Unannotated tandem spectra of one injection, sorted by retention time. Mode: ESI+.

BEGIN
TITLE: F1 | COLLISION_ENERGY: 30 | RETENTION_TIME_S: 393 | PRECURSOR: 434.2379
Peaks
50.256|0.76,
166.776|0.69,
176.634|0.70,
328.332|0.81,
342.185|1.00,
387.471|0.85
END

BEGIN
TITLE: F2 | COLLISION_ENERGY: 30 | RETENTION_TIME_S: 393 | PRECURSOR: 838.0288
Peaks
184.073|1.00,
665.453|0.05
END

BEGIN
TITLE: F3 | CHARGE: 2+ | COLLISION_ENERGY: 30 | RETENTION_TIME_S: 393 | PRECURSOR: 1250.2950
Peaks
184.073|1.00,
524.314|0.25,
525.318|0.06,
665.453|0.39,
666.461|0.09,
789.446|0.14,
790.448|0.06,
826.535|0.11,
848.520|0.20,
849.523|0.08,
1250.281|0.08
END

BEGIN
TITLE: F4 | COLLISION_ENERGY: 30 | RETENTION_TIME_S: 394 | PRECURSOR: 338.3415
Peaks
51.661|0.33,
55.880|0.32,
58.294|0.32,
132.513|0.33,
162.402|0.32,
213.302|0.29,
248.202|0.43,
256.263|0.48,
282.635|0.32,
338.342|1.00
END

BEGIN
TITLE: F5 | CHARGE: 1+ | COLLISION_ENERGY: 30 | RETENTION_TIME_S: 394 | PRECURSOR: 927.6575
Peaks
102.038|0.32,
184.074|1.00,
196.097|0.32,
257.207|0.32
END

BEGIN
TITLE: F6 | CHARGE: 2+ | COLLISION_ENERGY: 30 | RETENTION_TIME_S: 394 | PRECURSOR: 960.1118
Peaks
166.160|0.27,
169.362|0.09,
184.073|0.26,
184.170|0.18,
367.259|0.13,
386.620|0.09,
942.127|0.77,
942.339|0.10,
942.380|0.10,
942.624|1.00,
943.128|0.32,
1718.070|0.21,
1719.068|0.15
END

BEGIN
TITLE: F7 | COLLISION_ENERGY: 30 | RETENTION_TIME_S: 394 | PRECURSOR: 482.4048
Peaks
89.060|1.00,
133.085|0.85,
184.796|0.45,
194.018|0.44,
251.913|0.45,
283.178|0.60
END

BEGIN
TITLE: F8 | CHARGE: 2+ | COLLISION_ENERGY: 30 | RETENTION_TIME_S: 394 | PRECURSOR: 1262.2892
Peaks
184.074|0.07,
210.013|0.05,
290.419|0.06,
643.465|0.06,
665.453|1.00,
665.595|0.06,
666.456|0.68,
667.465|0.13,
719.759|0.05,
789.441|0.33,
790.449|0.26,
816.745|0.06,
848.515|0.47,
849.523|0.41,
850.546|0.10,
864.165|0.06,
1007.088|0.05,
1062.042|0.05
END

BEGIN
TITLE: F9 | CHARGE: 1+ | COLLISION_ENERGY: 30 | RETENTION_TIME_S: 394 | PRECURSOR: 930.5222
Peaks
99.060|0.11,
146.982|0.42,
175.877|0.13,
184.073|0.29,
249.896|0.12,
536.196|0.12,
665.452|1.00,
789.446|0.37,
848.517|0.25
END

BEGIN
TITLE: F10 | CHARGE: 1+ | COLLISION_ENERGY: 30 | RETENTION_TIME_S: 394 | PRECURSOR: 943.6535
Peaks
184.052|0.04,
184.073|1.00,
300.014|0.08,
301.014|0.09,
524.316|0.14,
826.537|0.06
END

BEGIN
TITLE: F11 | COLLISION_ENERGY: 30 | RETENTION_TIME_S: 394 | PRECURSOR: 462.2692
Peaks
51.129|1.00,
85.900|0.76,
218.392|0.82,
451.848|0.77
END

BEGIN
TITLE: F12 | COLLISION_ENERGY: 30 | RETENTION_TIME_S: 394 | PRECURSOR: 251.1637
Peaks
97.088|0.79,
98.058|0.96,
106.069|1.00,
133.133|0.85
END

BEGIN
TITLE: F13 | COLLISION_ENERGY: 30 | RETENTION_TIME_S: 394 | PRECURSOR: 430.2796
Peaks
59.499|0.82,
76.619|0.84,
108.069|1.00
END

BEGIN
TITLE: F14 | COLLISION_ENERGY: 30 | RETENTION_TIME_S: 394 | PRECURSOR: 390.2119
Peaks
106.864|0.14,
149.023|1.00,
167.034|0.19,
334.113|0.14
END

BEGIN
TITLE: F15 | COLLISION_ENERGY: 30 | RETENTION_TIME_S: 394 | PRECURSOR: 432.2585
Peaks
53.183|0.28,
63.215|0.29,
76.867|0.33,
88.112|0.40,
100.839|0.31,
108.432|0.37,
277.499|0.32,
341.179|1.00,
369.977|0.33
END

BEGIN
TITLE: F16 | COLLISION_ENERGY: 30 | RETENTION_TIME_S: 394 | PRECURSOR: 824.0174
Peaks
184.073|1.00,
185.077|0.07
END

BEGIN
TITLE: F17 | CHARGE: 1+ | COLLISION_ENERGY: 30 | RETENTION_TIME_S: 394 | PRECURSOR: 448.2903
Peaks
59.324|0.91,
73.753|0.82,
88.112|1.00,
183.563|0.97,
277.959|0.93
END

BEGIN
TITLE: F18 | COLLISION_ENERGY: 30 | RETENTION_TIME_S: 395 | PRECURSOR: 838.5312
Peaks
184.073|1.00
END

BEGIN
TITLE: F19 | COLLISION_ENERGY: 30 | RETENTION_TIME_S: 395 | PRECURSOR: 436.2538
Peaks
112.610|0.92,
129.678|1.00,
162.503|0.92,
185.561|0.94,
246.404|0.97
END

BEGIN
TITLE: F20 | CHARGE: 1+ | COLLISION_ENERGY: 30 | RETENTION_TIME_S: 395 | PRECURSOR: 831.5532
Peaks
184.073|1.00,
185.077|0.31,
186.077|0.27,
187.081|0.08
END

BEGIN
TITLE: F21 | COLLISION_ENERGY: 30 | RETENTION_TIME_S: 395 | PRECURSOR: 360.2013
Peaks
52.101|0.87,
54.904|0.97,
70.272|1.00,
128.736|0.90,
131.769|0.93,
256.138|0.79,
340.028|0.86
END

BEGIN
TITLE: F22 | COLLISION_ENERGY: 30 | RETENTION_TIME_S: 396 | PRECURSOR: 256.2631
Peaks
104.645|0.17,
256.263|1.00
END

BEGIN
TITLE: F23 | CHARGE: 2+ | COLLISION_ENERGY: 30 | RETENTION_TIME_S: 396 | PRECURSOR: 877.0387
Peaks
166.160|0.49,
184.073|0.56,
216.122|0.85,
298.205|0.51,
467.310|0.46,
857.555|0.61,
858.055|0.79,
858.561|1.00,
859.056|0.65,
1002.107|0.49,
1463.204|0.52
END

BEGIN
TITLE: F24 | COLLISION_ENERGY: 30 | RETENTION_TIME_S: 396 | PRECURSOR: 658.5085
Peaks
75.972|0.54,
89.060|0.84,
133.086|1.00,
184.075|0.58,
462.176|0.43
END

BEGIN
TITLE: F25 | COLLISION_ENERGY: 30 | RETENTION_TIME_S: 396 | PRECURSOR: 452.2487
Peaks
50.682|0.83,
54.180|0.90,
96.359|0.85,
105.716|0.88,
108.529|0.90,
114.709|0.91,
119.910|0.92,
157.382|1.00,
376.807|0.92
END

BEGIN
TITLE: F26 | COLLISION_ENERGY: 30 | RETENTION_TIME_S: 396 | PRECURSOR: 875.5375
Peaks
123.116|0.65,
166.159|0.98,
180.050|0.28,
202.107|0.37,
209.761|0.25,
216.123|1.00,
285.184|0.27,
367.256|0.36,
450.465|0.29,
681.336|0.32,
857.528|0.42,
858.055|0.69
END

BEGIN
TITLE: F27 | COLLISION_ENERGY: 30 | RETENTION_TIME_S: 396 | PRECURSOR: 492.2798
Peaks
54.839|0.95,
110.307|0.96,
214.723|0.84,
301.441|0.85,
303.924|1.00,
371.627|0.95
END

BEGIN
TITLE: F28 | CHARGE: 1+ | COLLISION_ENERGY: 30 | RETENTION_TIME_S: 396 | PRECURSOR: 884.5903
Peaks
184.073|1.00
END

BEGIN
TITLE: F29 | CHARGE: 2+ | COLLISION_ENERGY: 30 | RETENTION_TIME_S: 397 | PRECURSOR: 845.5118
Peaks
184.073|0.59,
341.180|0.12,
524.315|1.00,
525.320|0.15,
694.385|0.11,
753.066|0.08,
805.416|0.08,
847.140|0.08,
864.480|0.25,
1166.714|0.11,
1626.856|0.11
END

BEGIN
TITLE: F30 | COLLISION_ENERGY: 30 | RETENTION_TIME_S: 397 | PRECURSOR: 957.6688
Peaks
100.717|0.07,
158.524|0.07,
184.073|1.00,
488.675|0.07,
641.809|0.08
END

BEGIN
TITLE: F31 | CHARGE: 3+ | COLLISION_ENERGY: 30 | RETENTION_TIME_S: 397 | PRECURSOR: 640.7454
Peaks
184.074|0.34,
184.170|0.21,
507.204|0.19,
593.773|0.20,
628.422|0.19,
628.754|1.00,
629.094|0.24,
868.556|0.20,
1107.107|0.24
END

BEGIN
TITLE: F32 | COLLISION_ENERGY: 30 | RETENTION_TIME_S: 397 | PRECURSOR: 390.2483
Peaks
56.499|0.14,
106.124|0.15,
149.023|1.00,
211.267|0.16,
235.704|0.16
END

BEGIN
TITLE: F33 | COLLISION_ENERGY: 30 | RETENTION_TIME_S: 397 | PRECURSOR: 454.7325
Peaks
59.113|1.00,
125.018|0.99,
219.324|0.98
END

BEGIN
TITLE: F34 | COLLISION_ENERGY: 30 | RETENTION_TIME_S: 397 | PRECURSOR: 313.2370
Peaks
61.945|0.69,
86.875|0.71,
88.891|0.69,
143.815|0.98,
237.282|1.00,
261.952|0.69
END

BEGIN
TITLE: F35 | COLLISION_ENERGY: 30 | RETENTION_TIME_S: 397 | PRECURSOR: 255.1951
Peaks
54.852|0.83,
74.604|1.00,
77.093|0.91,
92.438|0.81,
94.968|0.96
END

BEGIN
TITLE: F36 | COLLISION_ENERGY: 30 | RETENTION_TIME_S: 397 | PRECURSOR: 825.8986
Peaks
184.073|1.00
END

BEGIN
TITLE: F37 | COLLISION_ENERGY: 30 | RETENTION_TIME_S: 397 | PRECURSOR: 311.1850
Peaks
58.373|0.83,
65.255|0.83,
74.142|1.00,
82.670|0.87,
118.595|1.00
END

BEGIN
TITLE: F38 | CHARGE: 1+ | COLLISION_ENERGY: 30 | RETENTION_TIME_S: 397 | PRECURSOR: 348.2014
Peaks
52.919|0.91,
59.528|0.90,
85.689|1.00,
130.558|0.97,
196.746|0.96,
202.062|0.90,
310.175|0.94
END

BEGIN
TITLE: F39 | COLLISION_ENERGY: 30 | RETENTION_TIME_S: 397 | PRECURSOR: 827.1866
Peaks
184.073|1.00,
185.076|0.04
END

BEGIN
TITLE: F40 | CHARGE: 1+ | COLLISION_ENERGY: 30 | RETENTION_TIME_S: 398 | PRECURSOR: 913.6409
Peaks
122.539|0.21,
164.862|0.24,
184.074|1.00,
455.612|0.22
END

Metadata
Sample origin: Caenorhabditis elegans
Mass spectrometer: Thermo Orbitrap ID-X Tribrid
Study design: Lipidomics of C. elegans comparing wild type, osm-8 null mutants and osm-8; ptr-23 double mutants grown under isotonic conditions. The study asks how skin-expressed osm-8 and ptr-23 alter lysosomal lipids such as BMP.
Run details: time: day 1 adult; medium: NGM plates with OP50, 51 mM NaCl; method: positive mode lipidomics, C18; genotype: osm-8(dr170) ptr-23(dr180) double mutant; material: whole worms (day 1 adults)
Dataset: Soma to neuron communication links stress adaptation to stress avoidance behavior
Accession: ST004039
